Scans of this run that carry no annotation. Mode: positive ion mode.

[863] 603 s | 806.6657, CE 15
150.073 [2]
176.876 [100]
178.870 [13]
178.876 [13]
178.883 [3]
314.786 [18]
370.749 [5]
412.769 [4]
414.757 [4]
452.697 [18]
454.704 [5]
468.734 [3]
526.763 [2]
550.676 [5]
627.272 [2]
645.724 [2]

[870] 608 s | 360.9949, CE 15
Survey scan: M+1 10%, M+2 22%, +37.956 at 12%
107.071 [21]
110.065 [21]
112.897 [18]
115.050 [14]
117.072 [52]
120.088 [25]
121.067 [18]
126.027 [18]
129.105 [18]
144.056 [29]
146.951 [34]
152.049 [23]
163.071 [31]
171.141 [23]
173.086 [21]
174.095 [15]
185.056 [19]
206.101 [37]
210.068 [18]
211.090 [15]
213.936 [24]
218.095 [18]
230.185 [19]
232.899 [48]
239.951 [26]
255.097 [18]
256.264 [19]
268.296 [63]
268.304 [100]
269.299 [52]
284.151 [29]
289.923 [16]
301.082 [17]
304.214 [23]
319.121 [16]
343.129 [27]

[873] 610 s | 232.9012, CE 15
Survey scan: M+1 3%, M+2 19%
103.020 [63]
121.025 [39]
125.084 [100]
132.063 [27]
147.102 [82]
175.986 [29]
179.126 [51]
196.106 [47]
204.118 [55]
215.798 [41]
216.125 [47]

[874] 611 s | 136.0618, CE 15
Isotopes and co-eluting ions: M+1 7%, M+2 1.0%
119.034 [100]

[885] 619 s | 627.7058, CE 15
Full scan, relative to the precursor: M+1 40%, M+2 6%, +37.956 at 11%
114.146 [13]
128.069 [13]
129.059 [11]
167.113 [13]
193.098 [12]
197.131 [15]
206.883 [19]
208.969 [13]
212.126 [18]
222.986 [19]
224.987 [21]
248.895 [100]
260.948 [19]
284.835 [10]
311.298 [12]
315.095 [10]
325.983 [11]
337.020 [11]
364.087 [11]
379.122 [11]
414.885 [11]
418.501 [11]
445.073 [16]
445.925 [12]
451.230 [15]
458.826 [53]
458.838 [13]
482.062 [11]
497.742 [11]
528.233 [11]
549.212 [13]
563.951 [11]
583.229 [12]
585.328 [17]
599.455 [12]
627.710 [32]

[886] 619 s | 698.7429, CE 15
134.117 [3]
136.089 [2]
156.886 [3]
169.099 [3]
217.112 [2]
237.079 [3]
255.077 [2]
355.940 [2]
361.233 [3]
365.148 [3]
419.942 [4]
423.165 [3]
431.130 [3]
498.983 [2]
503.945 [2]
522.799 [3]
543.358 [3]
567.232 [3]
575.282 [3]
576.078 [2]
582.817 [3]
587.321 [3]
589.880 [2]
613.233 [3]
617.203 [2]
619.619 [3]
620.294 [3]
628.051 [2]
638.123 [2]
640.217 [3]
646.366 [3]
665.251 [2]
667.278 [2]
680.129 [2]
682.837 [3]
698.739 [100]

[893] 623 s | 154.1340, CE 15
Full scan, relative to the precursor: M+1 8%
133.992 [79]
135.091 [100]

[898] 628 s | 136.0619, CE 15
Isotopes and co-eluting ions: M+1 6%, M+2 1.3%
119.032 [96]
136.064 [100]

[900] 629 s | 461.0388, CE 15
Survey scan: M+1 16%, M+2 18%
122.070 [7]
123.082 [5]
130.106 [3]
136.061 [3]
141.101 [3]
150.944 [4]
169.070 [3]
182.062 [3]
197.141 [3]
209.156 [3]
211.975 [3]
222.994 [3]
231.986 [3]
254.961 [53]
256.971 [3]
280.085 [3]
290.963 [6]
301.118 [3]
312.058 [3]
320.991 [4]
325.258 [4]
332.006 [8]
332.990 [15]
334.921 [5]
355.198 [5]
365.986 [9]
366.000 [3]
366.976 [6]
380.738 [3]
384.000 [100]
384.997 [7]
385.008 [10]
388.027 [7]
443.132 [3]
444.272 [4]
461.036 [29]

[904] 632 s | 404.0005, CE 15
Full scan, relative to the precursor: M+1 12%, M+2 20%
110.058 [2]
111.071 [2]
112.076 [2]
113.039 [1]
116.053 [4]
127.030 [3]
136.079 [4]
137.093 [1]
157.061 [2]
161.073 [2]
174.101 [1]
174.981 [3]
197.070 [2]
202.050 [1]
202.098 [1]
203.978 [1]
211.142 [1]
216.075 [1]
220.110 [1]
225.099 [3]
230.093 [1]
233.102 [1]
260.942 [1]
261.109 [2]
262.945 [1]
263.029 [2]
270.084 [2]
285.120 [2]
290.107 [2]
301.100 [3]
328.972 [3]
367.405 [1]
385.989 [2]
387.381 [1]
398.419 [1]
404.000 [100]

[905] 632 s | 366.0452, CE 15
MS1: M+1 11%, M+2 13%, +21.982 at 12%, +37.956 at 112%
123.968 [10]
128.108 [12]
140.974 [18]
140.994 [8]
144.104 [14]
150.093 [8]
150.983 [18]
152.979 [8]
165.991 [11]
168.007 [51]
168.104 [16]
170.004 [11]
196.099 [8]
213.122 [9]
232.086 [15]
237.002 [100]
238.009 [16]
239.006 [40]
241.154 [95]
242.157 [8]
249.025 [10]
273.001 [27]
287.016 [13]
291.013 [27]
293.013 [8]
305.030 [8]
321.025 [24]
324.191 [10]
324.976 [9]
348.032 [40]
348.042 [9]
349.019 [53]
351.015 [8]
351.240 [9]
366.042 [76]
366.051 [67]

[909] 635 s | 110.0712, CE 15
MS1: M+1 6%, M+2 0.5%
110.072 [100]

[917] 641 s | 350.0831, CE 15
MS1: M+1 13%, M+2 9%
110.042 [5]
111.042 [6]
118.062 [5]
119.036 [18]
120.036 [5]
122.074 [8]
127.032 [29]
128.035 [6]
136.062 [100]
137.057 [21]
137.065 [81]
138.068 [11]
143.027 [9]
159.077 [5]
165.098 [6]
166.086 [8]
172.113 [5]
175.071 [5]
178.062 [5]
178.137 [6]
184.087 [7]
185.098 [29]
186.104 [5]
186.109 [6]
188.092 [5]
204.176 [5]
205.133 [5]
209.130 [9]
219.184 [4]
226.118 [5]
238.097 [5]
238.125 [5]
247.039 [6]
265.082 [5]
305.110 [4]
350.081 [7]

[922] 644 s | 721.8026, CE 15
102.055 [6]
104.053 [9]
110.071 [6]
112.086 [6]
115.086 [8]
136.060 [12]
149.022 [5]
151.086 [5]
184.104 [6]
193.101 [6]
195.111 [8]
213.083 [5]
224.106 [7]
245.077 [8]
254.169 [8]
274.114 [6]
283.182 [5]
293.110 [7]
314.134 [7]
329.217 [6]
348.067 [15]
351.180 [6]
437.102 [6]
515.179 [6]
534.506 [11]
584.250 [9]
595.265 [7]
595.287 [5]
605.157 [8]
607.393 [8]
609.310 [6]
628.275 [8]
640.265 [6]
658.202 [6]
676.299 [6]
721.800 [100]

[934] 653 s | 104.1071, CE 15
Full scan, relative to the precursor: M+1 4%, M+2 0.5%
104.108 [100]

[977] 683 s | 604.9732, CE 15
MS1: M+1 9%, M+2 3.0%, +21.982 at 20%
124.936 [2]
164.930 [100]
186.911 [19]
198.973 [59]
216.985 [17]
220.956 [17]
238.966 [30]
266.876 [8]
288.859 [20]
300.922 [23]
318.932 [37]
322.903 [21]
340.914 [32]
350.836 [3]
362.890 [5]
362.898 [13]
380.906 [3]
396.934 [3]
396.941 [5]
410.979 [17]
414.950 [10]
420.873 [4]
420.882 [6]
432.961 [19]
512.925 [11]
514.918 [3]
588.953 [7]
604.976 [2]

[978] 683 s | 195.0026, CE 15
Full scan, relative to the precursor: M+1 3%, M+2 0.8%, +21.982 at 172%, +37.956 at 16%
126.104 [61]
138.099 [37]
151.133 [79]
152.080 [100]
153.066 [55]
185.096 [37]

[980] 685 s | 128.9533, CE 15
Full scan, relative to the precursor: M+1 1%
100.927 [33]
101.100 [25]
101.964 [31]
102.990 [68]
103.947 [100]
104.024 [51]
105.069 [41]
107.858 [25]
108.023 [27]
113.848 [66]
116.943 [63]
117.877 [24]
122.139 [29]
122.908 [27]

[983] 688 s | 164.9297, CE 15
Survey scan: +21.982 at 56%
132.455 [100]

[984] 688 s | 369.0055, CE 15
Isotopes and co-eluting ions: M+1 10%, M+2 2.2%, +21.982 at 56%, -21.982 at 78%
118.972 [13]
124.938 [31]
128.947 [13]
128.953 [100]
131.981 [13]
136.061 [17]
142.068 [20]
142.947 [34]
164.922 [16]
164.928 [19]
164.933 [14]
166.914 [10]
185.133 [10]
186.907 [15]
186.912 [35]
206.936 [43]
208.939 [13]
237.950 [12]
240.923 [15]
247.960 [10]
250.092 [14]
251.108 [17]
256.980 [29]
260.081 [10]
261.020 [12]
274.907 [11]
274.913 [10]
286.987 [66]
296.988 [11]
314.904 [11]
326.966 [19]
330.989 [12]
337.378 [17]
343.276 [12]
354.042 [10]
369.007 [42]

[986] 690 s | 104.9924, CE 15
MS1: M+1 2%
103.112 [100]
103.128 [76]

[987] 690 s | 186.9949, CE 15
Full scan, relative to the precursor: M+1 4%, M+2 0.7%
134.080 [100]

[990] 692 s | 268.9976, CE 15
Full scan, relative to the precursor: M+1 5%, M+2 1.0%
104.992 [59]
105.994 [3]
128.956 [4]
186.911 [100]

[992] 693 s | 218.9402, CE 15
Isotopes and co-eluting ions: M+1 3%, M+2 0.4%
105.927 [19]
107.875 [48]
109.026 [20]
111.074 [22]
116.990 [28]
118.132 [19]
119.940 [17]
124.940 [91]
128.865 [69]
128.982 [38]
130.992 [36]
138.874 [100]
139.996 [33]
140.033 [23]
142.867 [32]
148.891 [21]
155.961 [46]
156.028 [27]
157.936 [25]
159.198 [28]
159.906 [19]
161.068 [23]
164.929 [95]
169.131 [23]
171.150 [30]
178.081 [56]
179.842 [26]
184.901 [32]
188.239 [35]
189.162 [80]
196.902 [19]
201.149 [25]
201.943 [26]
207.977 [69]
210.861 [28]
214.039 [25]

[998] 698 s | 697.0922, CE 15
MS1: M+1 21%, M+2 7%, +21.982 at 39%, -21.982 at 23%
128.953 [38]
142.949 [7]
156.014 [31]
164.930 [60]
186.914 [4]
202.991 [4]
256.978 [16]
257.961 [4]
266.071 [3]
278.961 [7]
334.050 [3]
350.008 [7]
352.059 [64]
353.064 [8]
368.018 [18]
368.026 [12]
371.994 [4]
384.009 [5]
390.003 [100]
391.005 [13]
435.997 [10]
436.006 [3]
453.996 [5]
454.010 [27]
455.005 [3]
471.963 [5]
471.975 [11]
511.961 [6]
552.804 [3]
553.972 [3]
555.944 [3]
620.783 [2]
638.059 [4]
658.769 [22]
658.791 [6]
697.090 [73]

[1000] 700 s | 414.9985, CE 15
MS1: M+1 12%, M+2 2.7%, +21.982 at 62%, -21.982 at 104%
124.937 [2]
128.953 [37]
142.949 [2]
144.928 [6]
164.930 [35]
181.009 [100]
182.012 [6]
186.913 [2]
202.990 [8]
278.959 [2]
313.051 [31]
314.052 [5]
414.999 [15]

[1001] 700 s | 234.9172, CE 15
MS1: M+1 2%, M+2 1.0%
104.994 [3]
109.050 [7]
120.077 [5]
121.032 [3]
121.088 [4]
123.091 [10]
128.953 [100]
136.076 [3]
138.118 [3]
148.085 [3]
148.106 [3]
161.088 [4]
164.925 [7]
164.934 [3]
190.164 [2]
190.898 [2]
193.109 [4]

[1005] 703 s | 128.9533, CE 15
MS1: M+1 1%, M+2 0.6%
123.702 [100]

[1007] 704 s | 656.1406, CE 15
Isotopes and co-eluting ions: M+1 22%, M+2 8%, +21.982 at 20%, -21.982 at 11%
128.954 [4]
211.996 [66]
212.996 [3]
213.001 [3]
213.992 [3]
244.897 [2]
296.017 [5]
305.084 [5]
347.092 [6]
407.108 [2]
407.118 [4]
467.135 [100]
468.139 [15]
469.134 [2]
509.971 [4]
656.141 [57]

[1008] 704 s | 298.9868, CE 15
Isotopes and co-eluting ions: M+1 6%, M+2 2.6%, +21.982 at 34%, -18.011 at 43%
104.994 [5]
148.934 [2]
164.930 [100]
166.099 [3]
186.913 [6]
193.111 [3]
196.959 [18]
197.040 [12]
206.939 [3]
262.963 [3]
298.985 [2]

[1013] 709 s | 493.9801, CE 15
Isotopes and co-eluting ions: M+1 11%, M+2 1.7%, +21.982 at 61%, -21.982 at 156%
124.938 [12]
128.953 [3]
142.948 [6]
164.930 [10]
180.026 [6]
226.883 [2]
238.971 [3]
244.897 [4]
256.978 [5]
272.078 [2]
290.085 [7]
358.929 [3]
374.022 [100]
375.020 [4]
375.027 [9]
376.025 [2]
392.034 [24]
393.037 [2]
475.969 [8]
493.978 [10]

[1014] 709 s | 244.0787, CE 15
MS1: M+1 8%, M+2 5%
100.076 [68]
108.057 [22]
112.088 [41]
112.110 [25]
113.061 [28]
116.069 [60]
116.127 [35]
117.104 [100]
119.032 [34]
123.053 [23]
127.031 [44]
130.099 [41]
131.100 [44]
136.061 [32]
137.011 [28]
137.066 [42]
137.995 [37]
142.968 [44]
158.047 [26]
158.084 [32]
158.091 [46]
169.102 [41]
170.084 [48]
172.082 [32]
174.788 [35]
183.818 [32]
186.913 [73]
187.109 [32]
187.140 [27]
190.039 [41]
191.000 [22]
191.074 [23]
197.134 [28]
199.085 [38]
199.119 [45]
227.085 [32]

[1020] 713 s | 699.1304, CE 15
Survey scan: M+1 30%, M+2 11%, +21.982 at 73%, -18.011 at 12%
123.080 [20]
124.086 [7]
136.062 [51]
161.068 [7]
164.930 [5]
189.024 [31]
223.011 [5]
232.085 [4]
254.985 [8]
259.066 [7]
285.046 [8]
301.042 [5]
301.105 [6]
334.081 [4]
342.069 [8]
348.068 [6]
360.075 [56]
361.073 [5]
370.065 [5]
384.027 [6]
392.050 [20]
393.052 [5]
394.057 [4]
394.065 [11]
399.040 [8]
426.036 [32]
427.037 [4]
428.036 [24]
524.052 [4]
528.079 [7]
570.091 [29]
571.081 [4]
571.094 [6]
572.086 [4]
681.118 [5]
699.129 [100]

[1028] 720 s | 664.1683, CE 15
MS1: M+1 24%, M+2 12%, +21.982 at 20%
114.037 [3]
130.032 [3]
130.050 [4]
131.045 [6]
142.086 [7]
155.045 [2]
159.059 [2]
175.054 [2]
177.033 [11]
181.060 [2]
184.097 [8]
185.038 [3]
213.123 [3]
231.043 [13]
259.110 [7]
261.126 [8]
288.064 [6]
293.098 [33]
294.101 [4]
295.094 [3]
325.099 [3]
335.083 [4]
419.140 [3]
437.150 [100]
438.153 [19]
439.148 [9]
491.161 [3]
503.160 [3]
535.127 [12]
536.129 [2]
548.181 [6]
566.192 [50]
567.195 [12]
568.191 [5]
589.136 [3]
664.169 [22]

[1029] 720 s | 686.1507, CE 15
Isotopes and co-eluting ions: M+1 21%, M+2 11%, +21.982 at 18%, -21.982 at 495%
203.029 [4]
249.120 [3]
259.018 [7]
278.074 [10]
285.069 [9]
315.080 [51]
316.082 [7]
317.076 [4]
330.054 [3]
333.090 [14]
347.081 [16]
357.065 [4]
402.111 [4]
403.070 [17]
413.056 [29]
414.060 [4]
429.121 [12]
459.132 [72]
460.135 [14]
461.129 [7]
476.122 [10]
477.140 [8]
486.106 [3]
532.112 [3]
543.152 [5]
557.108 [59]
558.110 [12]
558.163 [3]
559.107 [6]
570.162 [5]
588.174 [56]
589.176 [14]
590.173 [6]
606.185 [5]
668.139 [12]
686.151 [100]

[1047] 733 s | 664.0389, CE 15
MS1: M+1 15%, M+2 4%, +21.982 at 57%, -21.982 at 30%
107.011 [4]
119.009 [6]
120.966 [6]
136.062 [19]
177.033 [7]
198.977 [11]
200.933 [16]
214.073 [9]
216.987 [5]
231.042 [6]
232.080 [5]
237.012 [4]
266.942 [16]
293.098 [15]
296.948 [4]
296.955 [14]
312.048 [10]
314.963 [100]
315.967 [6]
316.971 [5]
330.055 [12]
330.065 [6]
334.031 [24]
335.032 [4]
352.041 [6]
428.038 [4]
432.006 [6]
437.149 [39]
438.154 [9]
439.147 [4]
450.017 [71]
451.020 [14]
535.125 [4]
566.192 [25]
567.197 [6]
664.031 [5]

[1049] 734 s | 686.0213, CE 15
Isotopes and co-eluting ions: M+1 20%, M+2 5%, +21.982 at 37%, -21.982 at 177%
124.937 [27]
142.948 [29]
204.903 [64]
220.960 [13]
221.085 [17]
222.915 [100]
231.041 [14]
238.966 [30]
258.997 [21]
259.019 [28]
266.999 [13]
278.074 [16]
285.068 [18]
315.078 [71]
318.934 [31]
333.087 [19]
334.034 [16]
336.940 [25]
336.948 [50]
337.948 [15]
341.021 [21]
342.018 [35]
343.014 [29]
347.082 [18]
356.072 [13]
413.055 [46]
429.122 [13]
434.977 [13]
459.132 [59]
471.998 [61]
476.124 [13]
557.109 [61]
558.109 [20]
588.171 [59]
686.012 [17]
686.029 [24]

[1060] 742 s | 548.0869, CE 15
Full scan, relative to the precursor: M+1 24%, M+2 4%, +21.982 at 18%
114.038 [3]
119.035 [6]
124.937 [6]
130.034 [4]
136.062 [100]
137.065 [6]
142.087 [5]
177.033 [9]
200.932 [7]
204.903 [19]
214.074 [4]
216.986 [4]
222.915 [16]
232.085 [4]
250.092 [5]
261.127 [6]
293.098 [13]
296.948 [4]
302.881 [20]
312.050 [20]
314.967 [5]
315.080 [7]
318.938 [4]
330.058 [24]
334.030 [24]
347.078 [4]
357.066 [8]
398.901 [8]
413.055 [8]
428.032 [5]
428.044 [4]
432.007 [6]
437.151 [23]
459.132 [11]
486.107 [8]
539.100 [4]

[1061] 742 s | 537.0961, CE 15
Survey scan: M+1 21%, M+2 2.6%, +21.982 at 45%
112.039 [2]
113.059 [2]
119.036 [3]
130.050 [5]
131.043 [4]
131.047 [3]
136.062 [100]
137.064 [8]
142.085 [5]
177.031 [5]
177.036 [3]
181.061 [2]
183.112 [2]
184.098 [5]
185.036 [2]
213.123 [2]
231.042 [6]
261.123 [2]
261.130 [4]
282.052 [2]
288.064 [4]
293.100 [10]
312.047 [4]
330.061 [3]
335.085 [2]
410.018 [2]
410.029 [4]
428.030 [5]
428.038 [3]
437.150 [26]
438.153 [3]
439.150 [2]
507.997 [5]
508.006 [7]

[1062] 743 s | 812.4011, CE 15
101.071 [15]
110.072 [16]
120.079 [16]
124.937 [18]
129.103 [40]
155.082 [18]
184.074 [14]
193.046 [15]
193.051 [17]
195.112 [14]
226.156 [24]
237.074 [16]
240.098 [15]
250.098 [23]
302.880 [38]
358.205 [14]
484.214 [14]
551.962 [51]
571.314 [13]
576.273 [13]
638.200 [13]
649.463 [14]
652.972 [13]
679.215 [24]
685.568 [14]
706.399 [16]
717.797 [13]
735.272 [14]
757.384 [14]
767.356 [17]
778.757 [15]
782.896 [17]
797.217 [26]
798.366 [18]
810.802 [13]
812.405 [100]

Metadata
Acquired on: Waters SYNAPT G2-S
